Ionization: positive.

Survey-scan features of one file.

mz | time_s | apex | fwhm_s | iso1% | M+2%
588.550 | 923 | 1.5e1 | 3 | - | -
101.973 | 923 | 1.2e1 | 2 | - | -
584.623 | 923 | 1.2e1 | 7 | - | -
102.095 | 923 | 8.1e0 | 6 | - | -
632.621 | 924 | 3.0e1 | 6 | - | -
138.982 | 924 | 2.9e1 | 4 | - | -
605.579 | 924 | 1.7e1 | 7 | - | -
183.967 | 924 | 1.4e1 | 4 | - | -
142.992 | 924 | 3.5e1 | 4 | - | -
554.570 | 924 | 2.6e1 | 4 | - | -
522.513 | 924 | 2.6e1 | 5 | - | -
256.917 | 924 | 2.1e1 | 5 | - | -
582.607 | 925 | 1.8e1 | 4 | - | -
607.610 | 925 | 1.7e1 | 8 | - | -
686.658 | 925 | 1.4e1 | 5 | - | -
207.020 | 925 | 1.1e1 | 8 | - | -
707.493 | 925 | 5.3e0 | 3 | - | -
453.791 | 925 | 3.3e1 | 7 | - | -
538.533 | 925 | 2.9e1 | 7 | - | -
644.622 | 925 | 1.9e1 | 6 | - | -
572.512 | 925 | 1.4e1 | 4 | - | -
182.188 | 925 | 1.2e1 | 4 | - | -
525.530 | 925 | 8.8e0 | 5 | - | -
495.478 | 925 | 7.1e0 | 4 | - | -
510.511 | 926 | 2.3e1 | 4 | - | -
302.901 | 926 | 1.3e1 | 6 | - | -
109.519 | 926 | 1.2e1 | 9 | - | -
504.453 | 926 | 9.1e0 | 3 | - | -
146.980 | 926 | 3.0e1 | 4 | - | -
650.665 | 926 | 1.6e1 | 5 | - | -
526.541 | 927 | 2.2e1 | 4 | - | -
110.021 | 927 | 2.1e1 | 9 | - | -
466.440 | 927 | 1.4e1 | 4 | - | -
575.540 | 927 | 1.2e1 | 7 | - | -
668.628 | 927 | 7.1e0 | 6 | - | -
596.600 | 927 | 2.2e1 | 7 | - | -
482.464 | 927 | 2.1e1 | 7 | - | -
498.505 | 927 | 1.8e1 | 7 | - | -
707.716 | 927 | 8.1e0 | 4 | - | -
442.438 | 927 | 6.1e0 | 5 | - | -
537.519 | 928 | 2.0e1 | 6 | - | -
286.904 | 928 | 1.6e1 | 4 | - | -
147.951 | 928 | 1.3e1 | 5 | - | -
544.488 | 928 | 1.0e1 | 5 | - | -
557.578 | 928 | 7.1e0 | 3 | - | -
503.446 | 928 | 4.1e0 | 6 | - | -
165.995 | 928 | 3.1e1 | 13 | - | -
496.494 | 928 | 1.9e1 | 5 | - | -
136.026 | 928 | 1.2e1 | 6 | - | -
273.175 | 928 | 9.1e0 | 5 | - | -
115.969 | 929 | 3.6e1 | 9 | - | -
614.574 | 929 | 2.0e1 | 4 | - | -
509.482 | 929 | 1.1e1 | 5 | - | -
622.632 | 929 | 2.9e1 | 13 | - | -
138.979 | 929 | 2.8e1 | 12 | - | -
525.512 | 929 | 1.4e1 | 3 | - | -
158.960 | 929 | 9.0e0 | 4 | - | -
102.128 | 930 | 2.3e1 | 7 | - | -
605.596 | 930 | 1.5e1 | 4 | - | -
518.474 | 930 | 1.4e1 | 5 | - | -
541.562 | 930 | 1.2e1 | 3 | - | -
157.094 | 930 | 7.4e0 | 5 | - | -
524.520 | 931 | 3.3e1 | 7 | - | -
674.659 | 931 | 1.7e1 | 5 | 53 | -
105.957 | 931 | 1.4e1 | 5 | - | -
113.519 | 931 | 1.1e1 | 10 | - | -
702.680 | 931 | 9.1e0 | 4 | - | -
536.518 | 931 | 3.6e1 | 11 | - | -
639.667 | 931 | 1.4e1 | 9 | - | -
413.268 | 931 | 1.4e1 | 6 | - | -
494.469 | 931 | 1.4e1 | 7 | - | -
156.989 | 931 | 1.3e1 | 10 | - | -
224.990 | 931 | 1.3e1 | 8 | - | -
468.448 | 931 | 7.6e0 | 5 | - | -
577.560 | 932 | 1.8e1 | 6 | - | -
698.667 | 932 | 1.0e1 | 6 | - | -
552.557 | 932 | 3.7e1 | 7 | - | -
574.543 | 932 | 2.5e1 | 6 | - | -
648.635 | 932 | 2.3e1 | 4 | - | -
579.557 | 932 | 1.9e1 | 5 | - | -
715.209 | 932 | 1.4e1 | 3 | - | -
113.967 | 932 | 1.2e1 | 3 | - | -
601.542 | 932 | 1.1e1 | 4 | - | -
507.486 | 932 | 1.0e1 | 6 | - | -
710.609 | 932 | 5.1e0 | 5 | - | -
142.989 | 933 | 2.8e1 | 5 | - | -
498.501 | 933 | 1.8e1 | 3 | - | -
700.660 | 933 | 1.2e1 | 7 | - | -
124.967 | 933 | 9.1e0 | 7 | - | -
154.964 | 933 | 9.1e0 | 4 | - | -
576.546 | 933 | 3.2e1 | 6 | - | -
526.538 | 933 | 2.8e1 | 3 | - | -
146.985 | 933 | 2.5e1 | 3 | - | -
553.549 | 933 | 2.1e1 | 6 | - | -
638.663 | 933 | 2.1e1 | 4 | - | -
495.453 | 933 | 8.1e0 | 3 | - | -
664.666 | 934 | 1.5e1 | 6 | - | -
594.605 | 934 | 3.2e1 | 7 | - | -
534.506 | 934 | 2.9e1 | 7 | - | -
568.593 | 934 | 2.6e1 | 5 | - | -
927.273 | 934 | 1.7e1 | 4 | - | -
588.542 | 935 | 2.7e1 | 8 | - | -
407.349 | 935 | 2.3e1 | 3 | - | -
634.648 | 935 | 2.3e1 | 4 | - | -
602.576 | 935 | 2.0e1 | 2 | - | -
692.696 | 935 | 1.5e1 | 4 | - | -
313.906 | 935 | 1.1e1 | 3 | - | -
499.503 | 935 | 6.1e0 | 5 | - | -
538.534 | 935 | 3.7e1 | 9 | - | -
540.549 | 935 | 3.0e1 | 7 | - | -
620.620 | 935 | 2.9e1 | 9 | - | -
616.577 | 935 | 2.3e1 | 5 | - | -
508.495 | 935 | 2.2e1 | 2 | - | -
110.019 | 935 | 2.2e1 | 12 | - | -
565.564 | 935 | 2.1e1 | 3 | - | -
563.547 | 935 | 2.1e1 | 8 | - | -
644.604 | 935 | 2.1e1 | 6 | - | -
600.541 | 935 | 1.7e1 | 4 | - | -
596.614 | 936 | 2.8e1 | 6 | - | -
286.908 | 936 | 2.0e1 | 4 | - | -
542.577 | 936 | 1.8e1 | 3 | - | -
472.490 | 936 | 5.1e0 | 4 | - | -
606.593 | 936 | 3.1e1 | 5 | - | -
535.511 | 936 | 1.5e1 | 7 | - | -
149.026 | 936 | 1.4e1 | 2 | - | -
102.508 | 936 | 1.0e1 | 11 | - | -
343.826 | 936 | 8.1e0 | 5 | - | -
100.957 | 937 | 1.2e1 | 3 | - | -
615.558 | 937 | 1.0e1 | 3 | - | -
722.756 | 937 | 4.1e0 | 3 | - | -
624.635 | 937 | 2.2e1 | 7 | - | -
686.645 | 937 | 1.4e1 | 5 | - | -
621.644 | 937 | 1.1e1 | 5 | - | -
530.492 | 937 | 8.1e0 | 4 | - | -
554.564 | 938 | 3.8e1 | 13 | - | -
658.614 | 938 | 2.5e1 | 4 | - | -
146.986 | 938 | 2.5e1 | 7 | - | -
623.623 | 938 | 1.9e1 | 5 | - | -
185.991 | 938 | 8.1e0 | 5 | - | -
112.470 | 938 | 6.6e0 | 5 | - | -
560.535 | 938 | 1.9e1 | 5 | - | -
100.960 | 938 | 1.2e1 | 5 | - | -
733.722 | 938 | 7.1e0 | 5 | - | -
552.540 | 939 | 3.7e1 | 5 | - | -
182.195 | 939 | 1.4e1 | 5 | - | -
622.631 | 939 | 2.7e1 | 4 | - | -
114.015 | 939 | 1.6e1 | 8 | - | -
570.596 | 939 | 1.4e1 | 6 | - | -
487.378 | 939 | 9.9e0 | 4 | - | -
288.896 | 939 | 7.2e0 | 4 | - | -
101.509 | 940 | 2.7e1 | 17 | - | -
560.519 | 940 | 2.3e1 | 7 | - | -
660.637 | 940 | 2.1e1 | 4 | - | -
628.594 | 940 | 1.7e1 | 8 | - | -
609.629 | 940 | 1.6e1 | 5 | - | -
157.089 | 940 | 1.2e1 | 3 | - | -
608.613 | 941 | 3.6e1 | 18 | - | -
511.514 | 941 | 1.5e1 | 10 | - | -
675.658 | 941 | 1.2e1 | 4 | - | -
131.536 | 941 | 8.1e0 | 5 | - | -
716.194 | 941 | 7.1e0 | 4 | - | -
730.718 | 941 | 6.1e0 | 7 | - | -
579.570 | 941 | 2.7e1 | 3 | - | -
546.501 | 941 | 2.3e1 | 7 | - | -
583.600 | 941 | 1.5e1 | 4 | - | -
616.591 | 942 | 2.7e1 | 5 | - | -
577.554 | 942 | 1.9e1 | 3 | - | -
453.793 | 942 | 1.5e1 | 4 | - | -
413.268 | 942 | 1.2e1 | 3 | - | -
928.225 | 942 | 1.1e1 | 5 | - | -
611.641 | 942 | 1.1e1 | 6 | - | -
695.711 | 942 | 5.1e0 | 4 | - | -
142.990 | 942 | 2.6e1 | 21 | - | -
568.579 | 943 | 3.7e1 | 5 | - | -
539.537 | 943 | 2.7e1 | 13 | - | -
567.577 | 943 | 2.3e1 | 4 | - | -
532.485 | 943 | 1.8e1 | 8 | - | -
112.089 | 943 | 1.6e1 | 4 | - | -
630.606 | 943 | 1.6e1 | 6 | - | -
241.888 | 943 | 1.6e1 | 7 | - | -
286.919 | 943 | 1.4e1 | 6 | - | -
156.998 | 943 | 1.1e1 | 4 | - | -
339.344 | 943 | 2.4e1 | 6 | - | -
580.584 | 944 | 3.5e1 | 10 | - | -
764.432 | 944 | 2.8e1 | 2 | - | -
658.635 | 944 | 2.0e1 | 9 | - | -
182.199 | 944 | 1.7e1 | 4 | - | -
113.968 | 944 | 7.8e0 | 5 | - | -
562.543 | 944 | 3.2e1 | 10 | - | -
638.654 | 944 | 3.1e1 | 2 | - | -
660.653 | 944 | 2.5e1 | 8 | - | -
565.555 | 944 | 2.1e1 | 6 | - | -
586.555 | 944 | 2.0e1 | 5 | - | -
664.673 | 944 | 2.0e1 | 11 | - | -
678.689 | 944 | 1.9e1 | 10 | - | -
145.961 | 945 | 3.1e1 | 7 | - | -
620.617 | 945 | 3.0e1 | 4 | - | -
593.589 | 945 | 2.2e1 | 5 | - | -
628.591 | 945 | 1.6e1 | 3 | - | -
656.625 | 945 | 1.5e1 | 7 | - | -
576.547 | 945 | 3.7e1 | 10 | - | -
146.978 | 945 | 2.7e1 | 5 | - | -
674.652 | 945 | 1.8e1 | 4 | - | -
486.513 | 945 | 7.3e0 | 4 | - | -
284.911 | 946 | 3.5e1 | 6 | - | -
534.507 | 946 | 2.9e1 | 4 | - | -
648.645 | 946 | 2.9e1 | 10 | - | -
546.511 | 946 | 2.3e1 | 7 | - | -
605.583 | 946 | 2.2e1 | 5 | - | -
607.590 | 946 | 2.0e1 | 6 | - | -
665.679 | 946 | 9.5e0 | 4 | - | -
657.629 | 946 | 8.1e0 | 4 | - | -
240.889 | 946 | 7.4e0 | 4 | - | -
504.478 | 946 | 7.1e0 | 8 | - | -
125.973 | 946 | 6.1e0 | 6 | - | -
115.969 | 947 | 3.4e1 | 7 | - | -
644.612 | 947 | 2.6e1 | 12 | - | -
563.539 | 947 | 1.8e1 | 12 | - | -
109.519 | 947 | 7.1e0 | 4 | - | -
146.983 | 947 | 3.3e1 | 15 | - | -
397.218 | 947 | 2.8e1 | 5 | 34 | -
115.964 | 947 | 2.4e1 | 5 | - | -
512.514 | 947 | 2.2e1 | 3 | - | -
182.192 | 947 | 1.9e1 | 8 | - | -
542.579 | 947 | 1.3e1 | 3 | - | -
356.193 | 947 | 7.1e0 | 4 | - | -
582.592 | 948 | 2.7e1 | 8 | - | -
602.564 | 948 | 2.7e1 | 5 | - | -
560.520 | 948 | 1.9e1 | 4 | - | -
589.545 | 948 | 1.7e1 | 7 | - | -
587.523 | 948 | 1.6e1 | 6 | - | -
524.523 | 948 | 3.2e1 | 7 | 51 | -
565.548 | 948 | 3.1e1 | 5 | - | -
537.531 | 948 | 1.9e1 | 7 | - | -
548.517 | 949 | 3.2e1 | 9 | - | -
588.546 | 949 | 2.7e1 | 8 | - | -
635.638 | 949 | 1.7e1 | 9 | - | -
506.479 | 949 | 1.6e1 | 3 | - | -
575.419 | 949 | 1.3e1 | 3 | - | -
650.658 | 949 | 2.6e1 | 6 | - | -
715.198 | 949 | 1.7e1 | 8 | - | -
704.701 | 949 | 1.3e1 | 4 | - | -
100.959 | 949 | 1.0e1 | 3 | - | -
688.670 | 950 | 2.4e1 | 5 | - | -
654.609 | 950 | 1.7e1 | 5 | - | -
602.574 | 950 | 3.1e1 | 4 | - | -
672.652 | 950 | 1.7e1 | 4 | - | -
498.505 | 950 | 1.7e1 | 4 | - | -
744.707 | 950 | 1.3e1 | 6 | - | -
636.641 | 951 | 3.5e1 | 3 | - | -
632.613 | 951 | 2.3e1 | 2 | - | -
165.996 | 951 | 1.8e1 | 8 | - | -
117.963 | 951 | 1.2e1 | 6 | - | -
568.583 | 951 | 3.5e1 | 8 | - | -
618.599 | 951 | 3.5e1 | 3 | - | -
726.689 | 951 | 1.1e1 | 4 | - | -
105.953 | 951 | 1.0e1 | 3 | - | -
145.957 | 952 | 2.6e1 | 5 | - | -
678.683 | 952 | 1.9e1 | 4 | - | -
391.295 | 952 | 1.4e1 | 4 | - | -
665.669 | 952 | 1.1e1 | 3 | - | -
674.644 | 952 | 2.2e1 | 10 | - | -
508.482 | 952 | 2.1e1 | 5 | - | -
660.645 | 952 | 2.0e1 | 2 | - | -
485.341 | 952 | 1.3e1 | 7 | - | -
601.531 | 953 | 1.5e1 | 8 | - | -
110.020 | 953 | 1.4e1 | 7 | - | -
506.462 | 953 | 1.3e1 | 6 | - | -
136.023 | 953 | 1.2e1 | 2 | - | -
567.572 | 953 | 2.7e1 | 6 | - | -
637.637 | 953 | 2.2e1 | 5 | - | -
625.629 | 953 | 2.0e1 | 3 | - | -
581.589 | 953 | 1.9e1 | 5 | - | -
586.548 | 953 | 1.8e1 | 4 | - | -
591.571 | 954 | 2.1e1 | 3 | - | -
670.627 | 954 | 1.2e1 | 4 | - | -
170.088 | 954 | 7.1e0 | 6 | - | -
646.624 | 954 | 2.8e1 | 7 | - | -
165.996 | 954 | 2.3e1 | 4 | - | -
182.192 | 954 | 2.0e1 | 9 | - | -
597.619 | 954 | 1.7e1 | 3 | - | -
546.494 | 954 | 1.4e1 | 6 | - | -
494.815 | 954 | 1.3e1 | 5 | - | -
654.586 | 954 | 9.1e0 | 5 | - | -
927.249 | 955 | 1.8e1 | 5 | 65 | -
513.529 | 955 | 1.2e1 | 4 | - | -
684.653 | 955 | 1.1e1 | 4 | - | -
604.583 | 955 | 3.5e1 | 3 | - | -
540.544 | 955 | 3.3e1 | 8 | - | -
688.684 | 955 | 2.1e1 | 5 | - | -
217.107 | 955 | 1.4e1 | 6 | - | -
639.177 | 955 | 7.1e0 | 3 | - | -
618.599 | 956 | 3.7e1 | 14 | - | -
524.513 | 956 | 3.2e1 | 9 | - | -
512.520 | 956 | 2.1e1 | 5 | - | -
487.380 | 956 | 1.1e1 | 3 | - | -
560.526 | 956 | 2.5e1 | 7 | - | -
354.375 | 956 | 1.9e1 | 4 | - | -
570.597 | 956 | 1.9e1 | 7 | - | -
339.353 | 956 | 1.9e1 | 6 | - | -
138.981 | 956 | 1.3e1 | 8 | - | -
527.537 | 956 | 1.3e1 | 6 | - | -
114.015 | 956 | 1.1e1 | 7 | - | -
157.083 | 956 | 1.0e1 | 11 | - | -
478.443 | 956 | 1.0e1 | 4 | - | -
215.121 | 956 | 8.1e0 | 4 | - | -
170.088 | 956 | 7.1e0 | 6 | - | -
562.544 | 957 | 3.1e1 | 4 | - | -
565.552 | 957 | 2.7e1 | 12 | - | -
605.574 | 957 | 2.1e1 | 3 | - | -
586.524 | 957 | 1.8e1 | 5 | - | -
494.466 | 957 | 1.4e1 | 7 | - | -
441.318 | 957 | 1.1e1 | 5 | - | -
689.680 | 957 | 8.1e0 | 6 | - | -
610.621 | 957 | 3.1e1 | 6 | - | -
583.589 | 957 | 1.4e1 | 4 | - | -
171.151 | 957 | 9.3e0 | 5 | - | -
245.886 | 958 | 2.3e1 | 3 | - | -
136.026 | 958 | 1.2e1 | 4 | - | -
244.892 | 958 | 9.1e0 | 3 | - | -
622.623 | 958 | 3.5e1 | 10 | - | -
658.624 | 958 | 2.2e1 | 4 | - | -
611.639 | 958 | 1.3e1 | 4 | - | -
675.661 | 958 | 1.0e1 | 4 | - | -
472.499 | 958 | 8.1e0 | 6 | - | -
616.584 | 959 | 3.2e1 | 6 | - | -
250.178 | 959 | 1.1e1 | 5 | - | -
519.468 | 959 | 7.9e0 | 5 | - | -
490.421 | 959 | 7.1e0 | 5 | - | -
575.541 | 959 | 2.4e1 | 4 | - | -
595.598 | 959 | 2.4e1 | 4 | - | -
551.536 | 959 | 1.7e1 | 5 | - | -
698.665 | 959 | 1.2e1 | 6 | - | -
399.311 | 959 | 9.1e0 | 6 | - | -
510.507 | 960 | 2.5e1 | 10 | - | -
577.553 | 960 | 2.4e1 | 3 | - | -
523.504 | 960 | 2.3e1 | 12 | - | -
354.368 | 960 | 1.0e1 | 5 | - | -
676.682 | 960 | 2.4e1 | 4 | - | -
649.635 | 960 | 2.1e1 | 4 | - | -
645.616 | 960 | 1.7e1 | 4 | - | -
550.533 | 961 | 3.2e1 | 4 | - | -
652.665 | 961 | 2.5e1 | 3 | - | -
621.605 | 961 | 2.1e1 | 14 | - | -
927.229 | 961 | 1.7e1 | 5 | - | -
112.084 | 961 | 1.1e1 | 16 | - | -
718.742 | 961 | 7.1e0 | 4 | - | -
624.644 | 961 | 2.9e1 | 7 | - | -
567.563 | 961 | 2.8e1 | 4 | - | -
619.602 | 961 | 2.6e1 | 5 | - | -
633.608 | 961 | 1.7e1 | 4 | - | -
661.643 | 961 | 1.2e1 | 4 | - | -
149.022 | 961 | 1.0e1 | 7 | - | -
574.534 | 962 | 2.3e1 | 5 | - | -
141.958 | 962 | 2.1e1 | 3 | - | -
581.576 | 962 | 1.9e1 | 5 | - | -
589.545 | 962 | 1.9e1 | 11 | - | -
482.471 | 962 | 1.4e1 | 5 | - | -
597.612 | 962 | 1.8e1 | 2 | - | -
598.504 | 962 | 1.0e1 | 6 | - | -
648.646 | 963 | 3.3e1 | 22 | - | -
636.642 | 963 | 2.8e1 | 4 | - | -
588.551 | 963 | 2.4e1 | 11 | - | -
563.534 | 963 | 2.2e1 | 3 | - | -
509.484 | 963 | 1.5e1 | 3 | - | -
142.987 | 963 | 1.4e1 | 3 | - | -
103.958 | 963 | 2.9e1 | 9 | - | -
536.519 | 963 | 2.8e1 | 7 | - | -
526.538 | 963 | 2.6e1 | 11 | - | -
600.560 | 963 | 1.9e1 | 6 | - | -
498.501 | 963 | 1.7e1 | 5 | - | -
584.598 | 963 | 1.4e1 | 3 | - | -
102.128 | 964 | 2.8e1 | 13 | - | -
524.520 | 964 | 2.8e1 | 4 | - | -
650.669 | 964 | 2.8e1 | 6 | - | -
522.504 | 964 | 2.7e1 | 3 | - | -
577.546 | 964 | 2.4e1 | 4 | - | -
660.646 | 964 | 2.4e1 | 11 | - | -
549.528 | 964 | 1.8e1 | 8 | - | -
494.468 | 964 | 1.4e1 | 6 | - | -
620.609 | 964 | 3.5e1 | 5 | - | -
674.663 | 964 | 2.5e1 | 5 | - | -
562.533 | 965 | 3.3e1 | 5 | - | -
284.919 | 965 | 2.6e1 | 10 | - | -
638.653 | 965 | 2.3e1 | 7 | - | -
572.539 | 965 | 1.8e1 | 4 | - | -
110.022 | 965 | 1.5e1 | 7 | - | -
721.736 | 965 | 8.5e0 | 3 | - | -
634.626 | 966 | 2.8e1 | 3 | - | -
602.568 | 966 | 2.7e1 | 11 | - | -
619.445 | 966 | 1.4e1 | 5 | - | -
669.619 | 966 | 1.0e1 | 4 | - | -
526.415 | 966 | 8.1e0 | 4 | - | -
541.545 | 966 | 1.4e1 | 3 | - | -
101.509 | 966 | 1.4e1 | 12 | - | -
559.508 | 966 | 8.1e0 | 5 | - | -
646.618 | 967 | 3.5e1 | 5 | - | -
616.580 | 967 | 2.5e1 | 6 | - | -
690.657 | 967 | 2.1e1 | 3 | - | -
666.676 | 967 | 2.0e1 | 4 | - | -
